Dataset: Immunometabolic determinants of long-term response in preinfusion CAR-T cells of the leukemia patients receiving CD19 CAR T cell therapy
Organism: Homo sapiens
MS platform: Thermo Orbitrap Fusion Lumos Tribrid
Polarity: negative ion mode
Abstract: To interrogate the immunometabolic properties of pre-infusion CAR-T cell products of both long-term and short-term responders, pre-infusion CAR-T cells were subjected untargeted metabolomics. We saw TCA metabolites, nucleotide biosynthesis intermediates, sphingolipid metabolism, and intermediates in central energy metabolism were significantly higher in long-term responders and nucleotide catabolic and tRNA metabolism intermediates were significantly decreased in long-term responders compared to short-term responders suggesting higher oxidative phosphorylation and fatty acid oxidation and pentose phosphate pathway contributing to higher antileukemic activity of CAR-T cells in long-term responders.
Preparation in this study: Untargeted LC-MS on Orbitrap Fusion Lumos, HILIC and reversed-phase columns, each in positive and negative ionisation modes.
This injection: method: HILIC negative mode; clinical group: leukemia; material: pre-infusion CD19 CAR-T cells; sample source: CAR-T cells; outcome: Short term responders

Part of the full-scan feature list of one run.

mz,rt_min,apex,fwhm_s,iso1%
228.0488,8.75,1.5e5,3,-
232.9749,8.75,1.4e5,19,-
315.0808,8.75,1.2e5,2,-
309.9687,8.75,7.8e4,2,-
253.0498,8.75,6.4e4,4,-
357.1039,8.75,4.2e4,15,-
238.9106,8.75,4.2e4,3,-
325.1842,8.75,2.9e4,25,-
266.0046,8.76,3.1e5,3,-
252.9242,8.76,3.1e5,3,-
198.9838,8.76,2.1e5,3,-
456.8464,8.76,1.3e5,2,-
265.9288,8.76,9.8e4,2,-
298.9315,8.76,6.7e4,2,-
328.0586,8.76,6.7e4,6,-
466.9989,8.76,5.3e4,3,-
166.9752,8.76,5.0e4,5,-
120.9714,8.76,4.7e4,3,-
210.9102,8.76,4.4e4,5,-
421.0058,8.77,3.0e5,2,-
114.0276,8.77,2.9e5,6,-
113.0214,8.77,2.4e5,11,-
296.8695,8.77,1.8e5,4,-
532.8418,8.77,1.7e5,3,-
445.0171,8.77,1.5e5,3,-
444.0330,8.77,1.4e5,4,-
318.8767,8.77,1.3e5,3,-
312.8912,8.77,1.3e5,4,-
112.0152,8.77,1.3e5,12,-
276.8952,8.77,1.2e5,2,-
175.9464,8.77,9.4e4,2,-
259.0224,8.77,9.0e4,5,-
374.8468,8.77,7.3e4,3,-
266.9676,8.77,6.2e4,8,-
338.9167,8.77,6.2e4,4,-
236.9571,8.77,5.5e4,3,-
156.9363,8.77,4.8e4,4,-
466.8022,8.77,3.6e4,3,-
426.0360,8.77,3.2e4,5,-
202.0579,8.78,3.0e5,3,-
96.9605,8.78,8.5e4,6,-
630.8192,8.78,7.6e4,16,-
176.9503,8.78,4.5e4,14,-
210.9624,8.79,1.3e5,13,-
202.1027,8.79,1.2e5,3,-
178.2912,8.79,9.0e4,3,-
202.1190,8.79,6.7e4,3,-
89.8136,8.79,6.3e4,8,-
316.9097,8.79,6.0e4,12,-
159.9653,8.79,5.9e4,17,-
272.0889,8.79,5.9e4,6,-
199.0361,8.79,4.4e4,8,-
195.9925,8.79,4.3e4,4,-
176.0283,8.79,3.7e4,7,-
79.9574,8.79,3.3e4,6,-
143.0462,8.79,3.1e4,10,-
96.9658,8.80,1.8e5,3,-
88.9881,8.80,8.5e4,60,-
652.7574,8.80,6.0e4,8,-
194.9385,8.81,2.4e5,7,-
474.8131,8.81,1.5e5,9,-
294.9277,8.81,1.5e5,9,-
296.8948,8.81,1.4e5,18,-
326.9891,8.81,1.2e5,7,-
404.0538,8.81,1.2e5,6,-
194.9604,8.81,9.0e4,8,-
97.9739,8.81,7.9e4,9,-
260.9391,8.81,7.3e4,10,-
214.9967,8.81,7.2e4,6,-
554.7798,8.81,6.8e4,8,-
96.8380,8.81,6.0e4,6,-
176.9477,8.81,5.3e4,8,-
456.8037,8.81,4.5e4,6,-
526.8252,8.81,4.5e4,7,-
293.9280,8.81,3.6e4,8,-
197.8951,8.81,3.6e4,9,-
194.5727,8.81,3.3e4,7,-
706.8146,8.83,2.8e4,6,-
201.9983,8.84,2.8e5,17,-
202.4740,8.84,1.8e5,3,-
298.8585,8.84,1.7e5,8,-
201.6869,8.84,1.2e5,2,-
232.9023,8.84,5.6e4,18,-
561.7349,8.84,4.6e4,13,-
586.8553,8.84,4.5e4,5,-
202.1265,8.84,4.2e4,9,-
280.8478,8.84,3.8e4,6,-
279.9501,8.84,3.2e4,10,-
218.8913,8.84,3.0e4,4,-
95.9618,8.84,2.9e4,10,-
202.9324,8.84,2.9e4,6,-
195.3212,8.84,2.8e4,4,-
94.9952,8.84,2.7e4,5,-
416.8455,8.85,9.2e4,9,-
376.9268,8.85,6.1e4,9,-
186.9649,8.85,4.0e4,8,-
196.8951,8.86,3.1e5,11,-
112.9993,8.86,2.8e5,10,-
510.8595,8.86,2.3e5,11,-
394.8464,8.86,2.3e5,18,-
415.8463,8.86,1.9e5,8,-
534.8053,8.86,1.7e5,12,-
91.0302,8.86,1.3e5,6,-
446.8204,8.86,9.2e4,15,-
488.8777,8.86,9.0e4,7,-
514.8239,8.86,8.8e4,6,-
608.8374,8.86,8.2e4,9,-
513.8233,8.86,8.1e4,8,-
632.7832,8.86,7.7e4,10,-
202.4764,8.86,6.9e4,5,-
376.8359,8.86,6.9e4,11,-
398.8862,8.86,5.7e4,8,-
202.1114,8.86,5.3e4,3,-
634.7472,8.86,4.4e4,6,-
535.7875,8.86,4.4e4,5,-
330.8799,8.86,3.9e4,18,-
448.8162,8.86,3.4e4,11,-
317.8689,8.86,2.8e4,7,-
194.9551,8.87,1.5e5,12,-
176.9432,8.87,1.2e5,19,-
178.2913,8.87,8.1e4,4,-
432.8567,8.87,4.5e4,11,-
132.9464,8.87,4.5e4,16,-
572.7906,8.88,2.7e4,4,-
118.0412,8.88,2.6e4,31,-
202.0466,8.89,1.1e5,15,-
416.8493,8.89,6.5e4,5,-
202.1150,8.89,5.7e4,3,-
114.0277,8.89,2.5e5,3,-
96.8391,8.89,4.6e4,7,-
454.8138,8.89,4.1e4,9,-
338.9889,8.89,4.1e4,5,-
418.8833,8.89,3.7e4,8,-
96.9731,8.90,2.6e5,9,-
241.0119,8.90,1.4e5,5,-
255.9129,8.90,1.2e5,18,-
175.0250,8.90,9.3e4,3,-
237.9024,8.90,4.7e4,12,-
348.8434,8.90,4.6e4,12,-
238.8997,8.90,3.6e4,18,-
273.0381,8.91,1.2e5,7,-
312.8600,8.91,3.1e4,16,-
300.0490,8.92,1.3e5,7,-
316.9673,8.92,1.3e5,10,-
312.9425,8.92,7.1e4,10,-
195.0364,8.92,5.0e4,6,-
428.8470,8.92,3.9e4,18,-
398.0259,8.92,3.0e4,5,-
127.0513,8.92,2.8e4,14,-
96.9755,8.93,8.1e4,17,-
78.9637,8.93,4.7e4,12,-
474.9695,8.93,3.5e4,9,-
279.0152,8.94,4.0e4,10,-
120.0606,8.94,4.0e4,12,-
186.1246,8.94,3.0e4,4,-
124.1220,8.95,2.3e5,13,-
202.0550,8.95,2.0e5,4,-
356.8617,8.95,1.2e5,13,-
96.9647,8.95,1.2e5,4,-
202.0487,8.95,9.7e4,4,-
202.1055,8.95,9.3e4,5,-
256.9099,8.95,9.1e4,18,-
212.9806,8.95,8.5e4,4,-
444.8200,8.95,7.4e4,19,-
346.8426,8.95,6.9e4,15,-
256.9176,8.95,5.7e4,18,-
454.8389,8.95,5.6e4,14,-
352.8903,8.95,5.5e4,9,-
152.9596,8.95,5.5e4,4,-
184.9857,8.95,5.3e4,9,-
212.9709,8.95,4.7e4,5,-
218.9327,8.95,4.2e4,17,-
315.8796,8.96,4.9e4,13,-
434.8643,8.97,2.3e5,13,-
442.0037,8.97,1.9e5,5,-
98.9738,8.97,1.6e5,4,-
181.0384,8.97,1.4e5,13,-
318.8767,8.97,1.3e5,11,-
291.0833,8.97,8.9e4,6,-
131.0350,8.97,7.7e4,3,-
230.0068,8.97,6.4e4,7,-
539.9803,8.97,5.9e4,4,-
251.9891,8.97,5.8e4,6,-
343.9948,8.97,5.5e4,7,-
168.9906,8.97,4.9e4,9,-
466.8018,8.97,4.0e4,10,-
252.9519,8.97,3.8e4,9,-
332.8912,8.97,2.9e4,8,-
416.8282,8.97,2.9e4,5,-
637.9581,8.97,2.8e4,7,-
141.0197,8.97,2.7e4,4,-
201.6838,8.98,1.5e5,4,-
88.0404,8.98,1.1e5,6,-
554.8230,8.98,4.8e4,9,-
198.0532,8.98,3.4e4,13,-
191.1076,8.98,2.8e4,6,-
304.0607,8.98,2.8e4,4,-
199.1711,8.98,2.7e4,10,-
111.0201,8.99,2.9e5,18,-
112.9993,8.99,2.6e5,3,-
